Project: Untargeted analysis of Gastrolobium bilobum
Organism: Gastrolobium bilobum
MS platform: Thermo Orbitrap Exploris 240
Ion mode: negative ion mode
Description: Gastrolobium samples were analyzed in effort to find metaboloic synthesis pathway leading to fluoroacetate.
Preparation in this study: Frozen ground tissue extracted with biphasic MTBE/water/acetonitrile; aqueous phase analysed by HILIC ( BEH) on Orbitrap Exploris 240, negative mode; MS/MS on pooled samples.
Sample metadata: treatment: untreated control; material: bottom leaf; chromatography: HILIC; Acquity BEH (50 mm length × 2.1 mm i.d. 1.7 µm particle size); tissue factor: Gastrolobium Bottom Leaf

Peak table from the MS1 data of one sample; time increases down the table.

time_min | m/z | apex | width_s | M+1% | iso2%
0.53 | 421.0910 | 6.1e4 | 2 | - | -
0.53 | 487.1824 | 5.3e4 | 2 | - | -
0.53 | 335.8912 | 4.8e4 | 1 | - | -
0.53 | 157.0507 | 1.8e5 | 2 | - | -
0.53 | 145.0506 | 1.3e5 | 3 | - | -
0.53 | 401.1091 | 1.0e5 | 2 | - | -
0.53 | 168.0666 | 5.3e4 | 4 | - | -
0.53 | 403.1613 | 1.2e5 | 2 | 20 | -
0.53 | 136.8630 | 7.4e4 | 5 | - | -
0.54 | 469.0965 | 1.0e5 | 2 | - | -
0.54 | 289.0718 | 7.0e4 | 2 | - | -
0.54 | 155.8742 | 6.0e4 | 6 | - | -
0.54 | 391.0803 | 1.5e5 | 2 | 21 | 33
0.54 | 423.0905 | 6.8e4 | 1 | - | -
0.54 | 189.0406 | 5.9e4 | 1 | - | -
0.54 | 118.9242 | 4.9e4 | 4 | - | -
0.54 | 132.8679 | 1.8e5 | 27 | - | -
0.54 | 300.1089 | 3.0e5 | 2 | 16 | -
0.54 | 346.1144 | 1.3e5 | 2 | - | -
0.54 | 382.1356 | 8.1e4 | 3 | - | -
0.55 | 363.1047 | 1.5e5 | 2 | 23 | -
0.55 | 339.8383 | 7.1e4 | 2 | - | -
0.55 | 175.9812 | 7.5e4 | 10 | - | -
0.56 | 214.1085 | 1.2e5 | 5 | - | -
0.56 | 390.1397 | 4.8e4 | 5 | - | -
0.56 | 357.0981 | 1.5e5 | 4 | - | -
0.56 | 50.0224 | 8.5e4 | 9 | - | -
0.56 | 409.1506 | 6.4e4 | 3 | - | -
0.56 | 199.8868 | 4.8e4 | 7 | - | -
0.56 | 451.2019 | 4.2e5 | 9 | 18 | -
0.56 | 515.1536 | 6.8e4 | 2 | - | -
0.56 | 531.1172 | 4.7e4 | 4 | - | -
0.56 | 485.1117 | 7.8e4 | 2 | - | -
0.56 | 146.0347 | 4.9e4 | 7 | - | -
0.57 | 501.1957 | 3.4e5 | 8 | 25 | -
0.57 | 444.1699 | 7.0e4 | 2 | - | -
0.57 | 500.1833 | 1.8e5 | 3 | - | -
0.57 | 549.1765 | 1.0e5 | 2 | - | -
0.57 | 472.1465 | 5.0e4 | 3 | - | -
0.57 | 337.1142 | 9.1e4 | 3 | - | -
0.58 | 229.9526 | 5.1e4 | 1 | - | -
0.58 | 379.1975 | 6.0e4 | 2 | - | -
0.58 | 510.0888 | 4.7e4 | 2 | - | -
0.58 | 101.9338 | 1.5e5 | 23 | - | -
0.58 | 447.0933 | 1.2e5 | 2 | - | -
0.58 | 389.1352 | 9.9e4 | 5 | - | -
0.58 | 369.1322 | 6.6e4 | 2 | - | -
0.59 | 227.0601 | 5.5e4 | 2 | - | -
0.59 | 93.0079 | 4.2e5 | 3 | - | -
0.59 | 396.1512 | 3.0e5 | 3 | 13 | -
0.59 | 379.1612 | 1.9e5 | 3 | 18 | -
0.59 | 169.8341 | 8.4e4 | 6 | - | -
0.59 | 165.0226 | 8.1e4 | 15 | - | -
0.59 | 163.0401 | 7.4e4 | 3 | - | -
0.59 | 139.0037 | 5.6e4 | 2 | - | -
0.59 | 161.0455 | 1.4e5 | 7 | - | -
0.59 | 102.9488 | 8.4e4 | 9 | - | -
0.59 | 57.9757 | 5.4e4 | 4 | - | -
0.59 | 79.0176 | 4.9e4 | 5 | - | -
0.59 | 182.9936 | 8.4e4 | 2 | - | -
0.59 | 201.9575 | 7.7e4 | 2 | - | -
0.59 | 185.9626 | 7.2e4 | 2 | - | -
0.59 | 167.8367 | 7.0e4 | 4 | - | -
0.59 | 217.1081 | 5.1e4 | 2 | - | -
0.59 | 188.9496 | 5.0e4 | 2 | - | -
0.60 | 247.9630 | 1.5e5 | 2 | - | -
0.60 | 68.9958 | 1.4e5 | 17 | - | -
0.60 | 173.0455 | 8.9e4 | 5 | - | -
0.60 | 160.8420 | 1.8e5 | 7 | - | -
0.60 | 173.9626 | 1.4e5 | 2 | - | -
0.60 | 137.0357 | 7.3e4 | 2 | - | -
0.60 | 368.1199 | 6.6e4 | 6 | - | -
0.60 | 386.8412 | 5.9e4 | 4 | - | -
0.60 | 185.0819 | 1.7e5 | 3 | 11 | -
0.60 | 171.9469 | 9.3e4 | 4 | - | -
0.60 | 157.9676 | 8.7e4 | 2 | - | -
0.60 | 164.8361 | 8.6e4 | 5 | - | -
0.60 | 190.9654 | 7.2e4 | 2 | - | -
0.60 | 227.0562 | 6.5e4 | 3 | - | -
0.60 | 421.2445 | 5.2e4 | 3 | - | -
0.60 | 136.9098 | 5.0e4 | 4 | - | -
0.60 | 423.1793 | 3.6e5 | 9 | 23 | -
0.60 | 162.8391 | 1.9e5 | 8 | - | -
0.61 | 129.9758 | 1.4e5 | 9 | - | -
0.61 | 102.9568 | 5.1e4 | 5 | - | -
0.61 | 180.9731 | 6.2e4 | 5 | - | -
0.61 | 293.1762 | 6.0e4 | 7 | - | -
0.61 | 351.1300 | 5.3e4 | 3 | - | -
0.61 | 118.9926 | 2.5e5 | 27 | - | -
0.61 | 170.8709 | 4.8e4 | 6 | - | -
0.61 | 404.1197 | 1.2e5 | 2 | - | -
0.62 | 375.1660 | 2.0e5 | 3 | - | -
0.62 | 387.1299 | 1.3e5 | 2 | 27 | -
0.62 | 438.1620 | 8.1e4 | 2 | - | -
0.62 | 379.1149 | 5.6e4 | 3 | - | -
0.62 | 517.1695 | 4.8e4 | 5 | - | -
0.62 | 388.0887 | 2.2e5 | 3 | - | -
0.62 | 207.0511 | 5.7e4 | 3 | - | -
0.62 | 180.8997 | 1.2e5 | 9 | - | -
0.62 | 392.1564 | 9.1e4 | 3 | - | -
0.62 | 440.1312 | 8.1e4 | 3 | - | -
0.62 | 371.0986 | 6.5e4 | 2 | - | -
0.62 | 93.0079 | 3.9e5 | 2 | - | -
0.62 | 336.0856 | 2.0e5 | 2 | - | -
0.63 | 507.1145 | 1.4e5 | 5 | - | -
0.63 | 188.9332 | 9.4e4 | 20 | - | -
0.63 | 377.1352 | 6.7e4 | 2 | - | -
0.63 | 356.0216 | 5.4e4 | 2 | - | -
0.63 | 363.1048 | 2.9e5 | 3 | 16 | -
0.63 | 231.0809 | 1.2e5 | 3 | - | -
0.63 | 340.1250 | 7.7e4 | 4 | - | -
0.63 | 338.0827 | 7.0e4 | 2 | - | -
0.63 | 373.0116 | 6.3e4 | 2 | - | -
0.63 | 171.0663 | 1.4e5 | 7 | - | -
0.63 | 414.1019 | 9.3e4 | 3 | - | -
0.63 | 182.8967 | 5.5e4 | 6 | - | -
0.64 | 174.0594 | 6.8e4 | 6 | - | -
0.64 | 444.1699 | 6.2e4 | 3 | - | -
0.64 | 170.0459 | 6.0e4 | 2 | - | -
0.64 | 129.9364 | 1.8e5 | 22 | - | -
0.64 | 425.1763 | 1.2e5 | 8 | - | -
0.64 | 248.9605 | 4.8e4 | 4 | - | -
0.64 | 531.1173 | 5.5e4 | 4 | - | -
0.64 | 191.9322 | 4.8e4 | 8 | - | -
0.64 | 215.0561 | 1.6e5 | 3 | 17 | -
0.64 | 102.0196 | 8.8e4 | 2 | - | -
0.64 | 249.9423 | 5.9e4 | 5 | - | -
0.65 | 394.1719 | 8.8e4 | 6 | - | -
0.65 | 226.9785 | 6.5e4 | 2 | - | -
0.66 | 229.9372 | 2.9e5 | 26 | - | -
0.66 | 377.1819 | 1.3e5 | 6 | - | -
0.66 | 267.9528 | 5.2e4 | 3 | - | -
0.66 | 222.0256 | 7.0e4 | 2 | - | -
0.66 | 159.0299 | 3.1e5 | 2 | 12 | -
0.66 | 273.0229 | 6.9e4 | 3 | - | -
0.66 | 97.0295 | 6.5e4 | 2 | - | -
0.66 | 53.0119 | 1.8e5 | 2 | - | -
0.67 | 93.0079 | 4.2e5 | 3 | - | -
0.67 | 132.0302 | 1.1e5 | 3 | - | -
0.67 | 545.0912 | 1.3e5 | 5 | - | -
0.67 | 194.9058 | 9.3e4 | 15 | - | -
0.67 | 291.0334 | 4.7e5 | 4 | 10 | -
0.67 | 53.0119 | 2.3e5 | 1 | - | -
0.67 | 223.0460 | 2.0e5 | 4 | - | -
0.67 | 623.0344 | 6.2e4 | 5 | - | -
0.67 | 53.1234 | 4.8e4 | 1 | - | -
0.68 | 591.0970 | 1.1e5 | 5 | - | -
0.68 | 177.0405 | 2.0e5 | 4 | - | -
0.68 | 513.0806 | 8.2e4 | 4 | - | -
0.68 | 215.0142 | 7.9e4 | 3 | - | -
0.68 | 133.9918 | 5.6e4 | 6 | - | -
0.68 | 295.1148 | 4.8e4 | 2 | - | -
0.68 | 53.0120 | 2.6e5 | 3 | - | -
0.68 | 341.0302 | 1.1e5 | 4 | - | -
0.68 | 332.0601 | 8.6e4 | 5 | - | -
0.69 | 213.0171 | 2.2e5 | 4 | - | -
0.69 | 316.7392 | 7.0e4 | 4 | - | -
0.69 | 241.0395 | 5.3e4 | 3 | - | -
0.69 | 325.0929 | 8.8e4 | 3 | 32 | -
0.69 | 337.1142 | 8.3e4 | 4 | - | -
0.69 | 200.0200 | 8.3e4 | 11 | - | -
0.69 | 232.9313 | 5.7e5 | 26 | - | -
0.69 | 541.1030 | 2.2e5 | 5 | 31 | -
0.69 | 354.1042 | 7.5e4 | 4 | - | -
0.69 | 188.9419 | 7.5e4 | 19 | - | -
0.69 | 227.0557 | 6.0e4 | 2 | - | -
0.69 | 223.9086 | 4.9e4 | 5 | - | -
0.69 | 187.9418 | 5.8e5 | 26 | - | -
0.70 | 281.0626 | 1.9e5 | 5 | - | -
0.70 | 223.0570 | 1.2e5 | 2 | - | -
0.70 | 480.2451 | 5.8e4 | 3 | - | -
0.70 | 504.1729 | 5.7e4 | 3 | - | -
0.70 | 364.1249 | 5.6e4 | 3 | - | -
0.70 | 218.0670 | 5.5e4 | 2 | - | -
0.70 | 254.0438 | 6.5e4 | 5 | - | -
0.70 | 386.1180 | 6.1e4 | 3 | - | -
0.70 | 233.9364 | 1.2e5 | 14 | - | -
0.70 | 480.1123 | 5.2e4 | 4 | - | -
0.71 | 206.0670 | 2.0e5 | 3 | - | -
0.71 | 385.1141 | 2.5e5 | 3 | - | -
0.71 | 421.0908 | 4.7e4 | 2 | - | -
0.71 | 464.1774 | 7.4e4 | 4 | - | -
0.71 | 301.1292 | 5.2e4 | 4 | - | -
0.71 | 448.1100 | 1.8e5 | 3 | - | -
0.71 | 233.9295 | 1.6e5 | 20 | - | -
0.72 | 263.0021 | 1.3e5 | 5 | - | -
0.72 | 66.0098 | 9.1e4 | 1 | - | -
0.72 | 447.1873 | 6.0e4 | 4 | - | -
0.72 | 286.0181 | 5.8e4 | 18 | - | -
0.72 | 412.1822 | 4.7e4 | 5 | - | -
0.72 | 401.1090 | 6.1e4 | 3 | - | -
0.72 | 313.1060 | 4.8e4 | 3 | - | -
0.73 | 212.0048 | 1.2e5 | 5 | - | -
0.73 | 75.0087 | 8.2e4 | 21 | - | -
0.73 | 177.9031 | 4.9e4 | 8 | - | -
0.73 | 418.0992 | 3.4e5 | 4 | 20 | -
0.73 | 187.0612 | 3.4e5 | 3 | - | -
0.73 | 323.1349 | 1.8e5 | 3 | - | -
0.73 | 422.1669 | 1.7e5 | 3 | - | -
0.73 | 373.0115 | 4.9e4 | 3 | - | -
